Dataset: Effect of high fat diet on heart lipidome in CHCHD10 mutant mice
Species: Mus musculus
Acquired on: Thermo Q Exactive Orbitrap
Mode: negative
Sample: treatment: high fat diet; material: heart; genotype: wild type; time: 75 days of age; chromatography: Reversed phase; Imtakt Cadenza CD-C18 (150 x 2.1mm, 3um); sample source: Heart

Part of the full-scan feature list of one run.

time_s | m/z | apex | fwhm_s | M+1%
927 | 790.540 | 3.1e5 | 17 | -
927 | 928.531 | 1.4e5 | 15 | -
927 | 965.542 | 1.3e5 | 16 | -
927 | 948.521 | 8.3e4 | 10 | 28
927 | 686.477 | 7.8e4 | 14 | -
927 | 774.505 | 6.5e4 | 8 | -
927 | 835.568 | 6.4e4 | 8 | -
927 | 1530.074 | 6.2e4 | 12 | -
929 | 812.548 | 4.4e5 | 10 | 52
929 | 836.522 | 2.2e5 | 10 | 53
929 | 927.528 | 1.5e5 | 13 | -
929 | 219.014 | 1.1e5 | 178 | -
929 | 1597.054 | 6.1e4 | 9 | -
930 | 926.591 | 2.7e5 | 14 | 59
930 | 1575.070 | 1.5e5 | 10 | 101
931 | 845.426 | 3.7e5 | 8 | 30
931 | 1527.063 | 3.2e5 | 10 | 83
931 | 844.420 | 2.8e5 | 7 | -
931 | 912.408 | 8.8e4 | 10 | -
932 | 1492.011 | 4.2e5 | 8 | 78
932 | 843.478 | 2.0e5 | 12 | 41
932 | 909.550 | 1.8e5 | 12 | 52
932 | 886.432 | 1.2e5 | 12 | 71
932 | 786.474 | 8.6e4 | 14 | -
932 | 913.413 | 8.6e4 | 6 | -
932 | 840.425 | 8.0e4 | 8 | 25
932 | 871.446 | 7.5e4 | 12 | -
932 | 1596.053 | 7.0e4 | 9 | -
932 | 965.439 | 6.3e4 | 9 | -
933 | 718.482 | 7.6e5 | 13 | 44
933 | 875.461 | 2.1e5 | 14 | 53
933 | 803.461 | 2.0e5 | 12 | 44
933 | 829.463 | 1.9e5 | 12 | -
933 | 898.465 | 1.6e5 | 9 | -
933 | 1513.992 | 1.5e5 | 9 | 89
933 | 949.465 | 1.2e5 | 12 | 40
933 | 897.454 | 9.2e4 | 10 | -
933 | 943.447 | 8.2e4 | 12 | 68
933 | 809.553 | 6.6e4 | 5 | -
933 | 945.566 | 6.3e4 | 8 | -
934 | 881.478 | 4.2e5 | 12 | 61
934 | 763.561 | 4.2e5 | 12 | 48
934 | 865.460 | 9.4e4 | 13 | 42
934 | 1068.669 | 8.6e4 | 9 | 41
934 | 1021.523 | 6.0e4 | 11 | -
936 | 1165.690 | 1.5e5 | 15 | 81
936 | 265.147 | 6.4e4 | 19 | -
937 | 1195.732 | 7.5e5 | 13 | 67
937 | 953.538 | 1.3e5 | 11 | 42
937 | 1263.718 | 1.1e5 | 12 | -
937 | 840.568 | 1.0e5 | 16 | 48
939 | 839.504 | 1.9e5 | 11 | 53
939 | 880.510 | 1.4e5 | 12 | 70
939 | 939.525 | 1.2e5 | 12 | -
939 | 969.565 | 8.4e4 | 13 | -
940 | 838.561 | 4.9e5 | 17 | 59
940 | 748.490 | 1.5e5 | 8 | 53
940 | 906.549 | 6.2e4 | 12 | -
941 | 860.581 | 1.4e5 | 14 | 56
941 | 1264.715 | 1.0e5 | 12 | 52
941 | 340.203 | 7.0e4 | 28 | -
941 | 1509.016 | 6.5e4 | 9 | 93
943 | 832.549 | 1.8e5 | 15 | 48
943 | 866.591 | 1.5e5 | 13 | -
944 | 846.470 | 1.5e5 | 13 | -
944 | 791.500 | 1.2e5 | 9 | 48
944 | 960.454 | 1.1e5 | 8 | -
944 | 915.473 | 9.5e4 | 14 | -
944 | 602.482 | 8.2e4 | 9 | 50
944 | 821.471 | 6.4e4 | 12 | -
945 | 847.486 | 4.4e5 | 13 | 59
945 | 712.493 | 3.3e5 | 16 | 43
945 | 898.485 | 3.1e5 | 10 | 52
945 | 843.510 | 2.8e5 | 10 | 59
945 | 1247.724 | 2.3e5 | 12 | 79
945 | 825.504 | 1.9e5 | 10 | 32
945 | 966.467 | 1.0e5 | 10 | 48
945 | 950.447 | 8.9e4 | 6 | -
945 | 248.921 | 8.7e4 | 20 | -
945 | 811.499 | 8.0e4 | 9 | -
945 | 931.495 | 7.9e4 | 9 | 88
945 | 326.187 | 7.5e4 | 30 | -
945 | 970.574 | 7.0e4 | 15 | -
946 | 808.514 | 3.4e5 | 14 | 50
946 | 821.528 | 2.9e5 | 10 | 49
946 | 898.553 | 2.2e5 | 10 | -
946 | 1517.056 | 2.0e5 | 8 | 128
946 | 860.487 | 2.0e5 | 9 | 54
946 | 1526.021 | 1.9e5 | 8 | 77
946 | 892.466 | 1.6e5 | 12 | 57
946 | 1539.037 | 1.4e5 | 8 | 110
946 | 837.492 | 1.3e5 | 10 | -
946 | 1508.091 | 1.2e5 | 7 | 117
946 | 867.595 | 9.5e4 | 14 | -
946 | 473.282 | 8.1e4 | 24 | -
946 | 911.498 | 8.0e4 | 10 | -
946 | 1530.069 | 7.8e4 | 6 | 131
946 | 1561.016 | 7.7e4 | 6 | 111
946 | 914.458 | 7.7e4 | 9 | -
946 | 905.480 | 7.1e4 | 10 | 70
